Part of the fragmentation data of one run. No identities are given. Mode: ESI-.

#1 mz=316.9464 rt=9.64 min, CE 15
```
98.952/48
99.923/28
112.985/76
114.934/43
138.911/52
170.859/80
180.054/33
202.063/100
216.834/41
216.849/41
225.224/63
226.839/37
234.094/37
```

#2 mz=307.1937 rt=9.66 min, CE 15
```
96.960/92
113.037/22
116.929/22
165.020/21
178.028/27
183.012/100
193.057/39
199.171/31
200.175/60
205.160/23
234.113/25
238.836/34
239.833/51
307.195/56
```

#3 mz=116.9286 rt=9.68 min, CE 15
```
51.942/8
61.983/9
62.983/11
80.963/9
82.059/11
83.960/10
86.897/21
99.925/100
99.929/27
100.051/11
100.927/19
112.044/38
116.928/38
```

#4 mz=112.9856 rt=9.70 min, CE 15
```
56.315/58
60.163/10
97.930/43
99.925/100
100.013/10
101.826/10
```

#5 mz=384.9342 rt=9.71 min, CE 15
```
94.917/70
112.010/70
112.984/100
136.893/39
153.062/34
181.044/36
199.850/62
241.217/41
249.069/54
286.967/36
300.809/50
312.029/34
340.201/39
351.078/38
```

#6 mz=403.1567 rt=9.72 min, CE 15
```
80.938/31
114.932/32
114.936/29
150.150/33
181.160/37
183.011/49
186.001/26
200.239/44
206.900/32
258.151/36
274.888/38
337.210/40
339.201/100
346.899/25
```

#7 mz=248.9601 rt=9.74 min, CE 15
```
50.920/61
54.083/65
72.089/45
88.905/69
93.932/45
111.959/41
117.099/73
147.808/47
177.819/53
191.902/96
198.992/59
201.155/45
206.811/69
242.796/100
```

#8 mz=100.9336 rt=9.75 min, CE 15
```
76.331/100
100.934/71
```

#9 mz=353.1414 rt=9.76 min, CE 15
```
100.933/48
116.929/100
117.929/45
128.963/24
174.869/34
218.148/22
222.809/22
236.891/45
238.841/24
279.175/21
291.035/22
335.235/51
335.243/33
353.144/41
```

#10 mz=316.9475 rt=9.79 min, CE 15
```
112.986/73
116.853/36
116.929/91
118.039/59
142.979/34
174.946/98
188.063/100
199.853/34
206.901/50
217.903/66
230.997/50
254.197/34
272.197/36
299.188/43
```

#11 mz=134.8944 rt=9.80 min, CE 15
```
50.839/32
61.979/16
99.925/100
```

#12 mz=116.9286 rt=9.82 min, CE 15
```
64.908/27
77.017/45
79.048/42
79.107/19
88.058/56
95.000/65
98.035/26
99.925/100
101.923/20
102.001/17
108.125/16
116.929/97
```

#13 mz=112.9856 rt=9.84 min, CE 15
```
79.820/71
99.925/100
100.097/35
```

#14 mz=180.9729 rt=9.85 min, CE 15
```
80.364/100
118.041/42
```

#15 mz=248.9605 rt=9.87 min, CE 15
```
53.924/55
112.989/86
116.958/100
117.048/68
125.847/48
130.029/50
146.862/39
160.160/57
162.851/39
171.986/39
178.016/39
187.958/64
192.043/39
192.787/75
```

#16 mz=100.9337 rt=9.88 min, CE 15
```
72.137/42
83.930/61
100.935/100
```

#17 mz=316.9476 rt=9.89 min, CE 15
```
99.927/48
112.986/100
116.929/28
123.012/35
126.956/55
136.013/72
137.910/23
138.893/42
199.855/22
203.105/40
216.855/28
218.122/34
262.119/43
262.147/31
```

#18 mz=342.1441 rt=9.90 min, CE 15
```
100.925/31
102.853/100
115.922/42
120.051/42
138.911/87
178.048/92
184.017/33
184.022/82
206.900/73
209.059/50
209.078/42
216.893/65
227.052/35
274.887/31
```

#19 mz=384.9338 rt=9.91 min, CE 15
```
89.023/26
96.960/25
99.923/27
112.986/60
116.928/100
137.913/35
167.029/24
189.933/24
190.945/31
206.899/39
213.114/65
250.092/34
253.220/37
272.794/45
```

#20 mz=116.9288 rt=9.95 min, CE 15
```
59.022/10
74.979/13
89.042/10
99.927/79
99.962/14
100.927/17
100.930/8
101.927/15
104.900/31
109.147/19
116.928/100
```

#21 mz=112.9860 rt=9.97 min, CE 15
```
71.228/12
97.931/22
99.926/100
```

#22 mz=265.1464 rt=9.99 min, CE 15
```
96.960/100
99.924/19
106.025/23
109.914/30
115.922/19
116.904/45
125.909/25
159.894/25
165.982/21
167.018/25
205.938/26
221.912/32
225.108/42
248.825/25
```

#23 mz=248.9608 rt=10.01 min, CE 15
```
62.021/71
72.902/98
92.087/100
112.986/51
129.837/56
157.092/56
158.944/63
159.896/85
183.800/59
190.949/59
197.816/63
216.097/78
221.087/66
241.110/76
```

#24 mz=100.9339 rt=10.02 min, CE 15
```
59.177/100
83.930/65
84.932/69
```

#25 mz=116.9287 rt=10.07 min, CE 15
```
58.003/20
69.059/34
71.986/14
99.926/100
116.928/37
```

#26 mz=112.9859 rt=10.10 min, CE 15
```
99.927/100
```

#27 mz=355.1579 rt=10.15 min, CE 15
```
84.939/5
99.926/13
100.934/8
116.929/59
117.129/1
117.930/10
225.222/5
293.158/7
294.158/2
294.164/2
311.169/23
312.169/4
337.153/3
355.158/100
```

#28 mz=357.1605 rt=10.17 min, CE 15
```
99.926/20
100.926/24
113.023/34
113.942/23
116.929/100
138.909/37
204.010/35
209.082/52
312.171/29
357.157/20
```

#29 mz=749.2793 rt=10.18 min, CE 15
```
172.986/52
200.862/74
206.978/55
208.920/69
219.087/55
275.939/100
300.816/62
348.322/52
355.158/86
376.984/93
380.831/57
477.502/83
480.872/55
546.651/64
```

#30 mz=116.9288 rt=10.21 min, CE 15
```
50.991/22
57.928/26
82.056/19
82.975/38
87.043/33
94.109/19
97.072/30
99.923/48
99.964/25
100.926/25
116.928/100
```

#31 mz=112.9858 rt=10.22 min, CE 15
```
99.927/100
```

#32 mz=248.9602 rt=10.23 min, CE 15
```
100.103/43
121.029/41
129.952/41
148.900/54
159.963/65
162.901/100
233.965/54
```

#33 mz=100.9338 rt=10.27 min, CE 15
```
83.930/33
100.933/100
```

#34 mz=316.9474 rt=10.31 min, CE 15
```
79.957/46
116.929/100
158.951/59
187.102/86
191.036/57
219.973/46
221.030/41
260.002/43
```

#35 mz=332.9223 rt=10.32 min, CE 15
```
96.961/38
112.986/13
112.990/9
194.083/10
210.068/5
214.077/9
216.150/7
222.053/6
223.167/4
265.147/100
266.154/25
267.150/13
317.985/11
```

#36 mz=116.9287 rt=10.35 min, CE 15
```
99.925/100
100.927/48
116.930/17
```

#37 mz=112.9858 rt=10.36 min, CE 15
```
87.789/32
97.931/78
99.925/100
```

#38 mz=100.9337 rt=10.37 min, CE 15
```
83.930/100
100.934/88
```

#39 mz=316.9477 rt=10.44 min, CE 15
```
112.986/98
116.928/100
138.913/22
139.019/53
148.053/21
155.050/57
207.897/38
```

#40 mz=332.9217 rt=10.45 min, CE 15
```
96.960/24
99.008/5
100.933/6
112.986/21
116.928/12
165.077/11
167.869/11
190.977/6
265.051/7
265.147/100
266.148/18
290.106/9
313.254/6
318.012/6
```

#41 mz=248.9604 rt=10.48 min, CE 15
```
89.920/26
100.936/25
114.126/30
115.925/25
138.922/32
142.126/26
176.940/32
190.911/29
194.049/26
201.072/100
202.082/32
228.987/38
234.942/33
239.161/57
```

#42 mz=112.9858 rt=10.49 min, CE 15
```
74.747/100
76.668/55
99.925/47
```

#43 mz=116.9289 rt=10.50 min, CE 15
```
79.894/17
99.926/100
100.924/9
100.928/35
116.926/11
116.931/18
```

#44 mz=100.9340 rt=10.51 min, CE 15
```
89.916/100
```

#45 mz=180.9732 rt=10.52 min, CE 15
```
89.028/55
116.930/100
138.057/56
138.906/45
```

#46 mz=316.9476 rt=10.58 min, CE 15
```
83.046/53
84.994/100
89.024/56
99.927/41
110.003/84
112.988/60
116.930/40
131.061/41
150.110/49
159.890/42
167.034/51
216.993/60
236.842/44
278.119/35
```

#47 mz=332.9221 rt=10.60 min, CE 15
```
112.984/26
112.987/62
116.927/32
128.035/50
138.911/15
206.893/24
226.970/26
227.203/17
230.830/20
265.047/27
265.147/100
313.267/34
313.931/15
```

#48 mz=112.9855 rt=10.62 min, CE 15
```
55.900/61
85.112/58
99.923/36
99.926/98
100.096/48
110.125/100
```

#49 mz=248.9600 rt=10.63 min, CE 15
```
112.985/100
139.001/64
222.161/64
233.114/84
```

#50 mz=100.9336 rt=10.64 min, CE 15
```
83.931/70
100.934/100
```

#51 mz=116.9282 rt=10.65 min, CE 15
```
99.924/100
```

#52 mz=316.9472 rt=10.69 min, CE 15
```
112.986/87
116.928/100
126.949/16
157.172/16
186.066/16
200.853/37
204.075/19
228.109/19
264.728/18
```

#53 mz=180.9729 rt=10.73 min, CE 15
```
96.004/100
99.923/63
124.945/61
```

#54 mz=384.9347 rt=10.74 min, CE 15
```
84.937/17
99.926/18
100.929/6
100.932/20
101.933/6
116.929/100
117.929/53
118.932/13
287.074/8
322.189/24
323.190/12
340.199/42
340.205/22
341.209/10
```

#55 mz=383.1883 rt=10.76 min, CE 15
```
84.939/3
99.926/5
100.934/8
116.928/47
117.929/8
253.252/2
253.257/2
297.242/3
321.187/3
321.195/2
339.198/12
340.201/3
365.178/4
383.189/100
```

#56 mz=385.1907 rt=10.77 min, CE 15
```
79.077/42
99.925/26
100.926/59
112.985/25
116.929/81
117.928/100
118.926/45
136.915/65
170.880/31
192.987/26
207.063/26
289.690/28
340.204/48
342.196/25
```

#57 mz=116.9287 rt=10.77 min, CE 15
```
50.415/97
116.930/100
```

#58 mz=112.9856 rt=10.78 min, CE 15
```
79.283/21
99.926/100
```

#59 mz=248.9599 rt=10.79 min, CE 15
```
116.927/65
139.029/100
155.036/68
203.127/97
205.955/45
```

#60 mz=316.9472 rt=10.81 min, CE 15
```
112.986/100
172.067/40
194.881/32
199.828/19
200.859/25
206.894/28
216.892/21
225.221/19
226.743/35
251.843/19
268.087/27
277.038/22
285.102/37
288.261/25
```

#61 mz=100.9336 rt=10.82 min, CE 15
```
83.930/62
100.930/100
100.934/64
```

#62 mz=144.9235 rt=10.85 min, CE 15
```
99.927/100
```

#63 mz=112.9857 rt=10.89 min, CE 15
```
60.080/100
60.907/47
70.010/83
96.964/84
97.931/56
101.034/53
106.985/44
```

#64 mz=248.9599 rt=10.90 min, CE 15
```
91.033/38
116.929/53
125.902/49
129.966/62
132.059/51
134.954/42
188.067/31
189.128/42
205.938/67
230.210/64
233.154/100
```

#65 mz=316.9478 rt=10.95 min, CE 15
```
111.146/32
112.985/95
115.998/53
116.926/52
116.930/34
117.132/56
119.833/48
151.088/100
167.036/36
167.193/40
183.034/42
222.787/35
240.093/44
243.962/38
```

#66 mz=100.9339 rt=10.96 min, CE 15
```
53.684/100
```

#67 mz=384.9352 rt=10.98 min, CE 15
```
100.932/31
101.937/39
112.986/100
113.989/31
159.008/33
166.061/54
198.032/39
233.069/29
304.862/35
```

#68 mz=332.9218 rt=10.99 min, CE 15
```
112.985/100
116.930/55
199.061/43
199.850/64
200.855/40
249.073/57
265.045/36
265.152/32
266.150/87
```

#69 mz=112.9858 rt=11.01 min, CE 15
```
53.893/47
68.012/59
100.927/100
108.106/90
109.991/59
110.858/62
```

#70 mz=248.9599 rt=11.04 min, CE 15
```
99.926/74
118.476/50
124.108/100
219.089/71
```

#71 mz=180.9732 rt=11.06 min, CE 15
```
99.925/100
119.048/54
138.070/79
161.890/61
```

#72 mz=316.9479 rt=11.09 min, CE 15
```
70.036/40
101.023/32
109.040/26
126.011/29
149.908/46
162.120/38
202.063/29
225.934/27
237.004/100
241.151/36
245.743/38
304.189/56
305.009/38
313.159/37
```

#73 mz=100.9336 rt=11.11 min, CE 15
```
99.928/58
100.932/100
```

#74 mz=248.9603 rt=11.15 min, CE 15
```
58.051/40
61.919/34
77.948/44
95.027/43
96.958/35
109.939/54
110.903/45
139.990/40
143.040/60
158.125/45
176.943/100
210.071/82
226.894/48
231.781/40
```

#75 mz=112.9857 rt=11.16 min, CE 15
```
99.925/100
101.039/27
```

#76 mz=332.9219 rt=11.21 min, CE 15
```
112.984/100
116.929/50
117.930/81
155.946/64
167.031/64
177.033/61
267.148/71
274.092/86
293.097/75
```

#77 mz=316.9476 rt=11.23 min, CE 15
```
96.959/30
105.099/37
109.147/47
112.987/100
120.103/29
133.011/29
144.999/28
162.010/47
163.962/43
233.095/86
248.302/45
273.271/33
299.807/88
301.981/62
```

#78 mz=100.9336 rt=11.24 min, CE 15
```
99.923/58
99.927/100
```

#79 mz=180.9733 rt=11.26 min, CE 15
```
89.642/59
119.050/100
```

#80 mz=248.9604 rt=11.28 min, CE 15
```
53.948/38
81.096/37
84.997/35
97.014/97
112.985/100
145.897/48
150.853/48
165.006/52
196.067/40
205.042/78
211.240/58
219.878/43
222.034/57
233.097/80
```

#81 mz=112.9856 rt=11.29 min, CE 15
```
66.704/100
97.930/55
99.926/52
```

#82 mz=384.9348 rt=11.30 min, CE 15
```
112.986/100
116.930/34
129.936/18
138.907/16
206.896/24
237.087/21
269.246/23
285.079/20
294.158/34
315.139/35
315.842/21
336.984/19
339.136/20
340.174/44
```

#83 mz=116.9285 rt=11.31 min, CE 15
```
99.925/100
116.926/53
116.930/64
```

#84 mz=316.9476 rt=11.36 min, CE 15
```
95.988/29
99.039/18
112.985/64
113.988/36
121.856/23
139.129/20
171.039/16
173.190/20
203.832/22
204.237/100
215.776/18
218.049/24
233.155/18
290.258/19
```

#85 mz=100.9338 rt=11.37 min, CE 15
```
82.527/53
100.933/100
```

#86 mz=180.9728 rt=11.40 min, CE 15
```
83.025/90
140.940/100
```

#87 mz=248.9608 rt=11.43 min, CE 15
```
81.045/100
128.956/100
```

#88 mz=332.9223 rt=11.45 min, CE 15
```
112.986/100
182.977/22
215.959/17
237.056/21
264.123/20
265.044/46
265.051/25
265.150/15
276.109/17
314.839/30
```

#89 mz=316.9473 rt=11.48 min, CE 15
```
76.058/100
78.974/52
114.933/49
118.920/66
145.909/40
150.973/38
190.011/60
191.055/62
211.843/65
227.158/51
234.818/45
247.882/69
261.277/51
270.315/42
```

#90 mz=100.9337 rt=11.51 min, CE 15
```
99.926/53
100.926/96
100.933/89
101.136/100
```

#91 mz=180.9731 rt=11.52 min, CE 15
```
116.628/66
121.029/100
147.246/62
154.040/100
```

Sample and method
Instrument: Waters SYNAPT G2-S
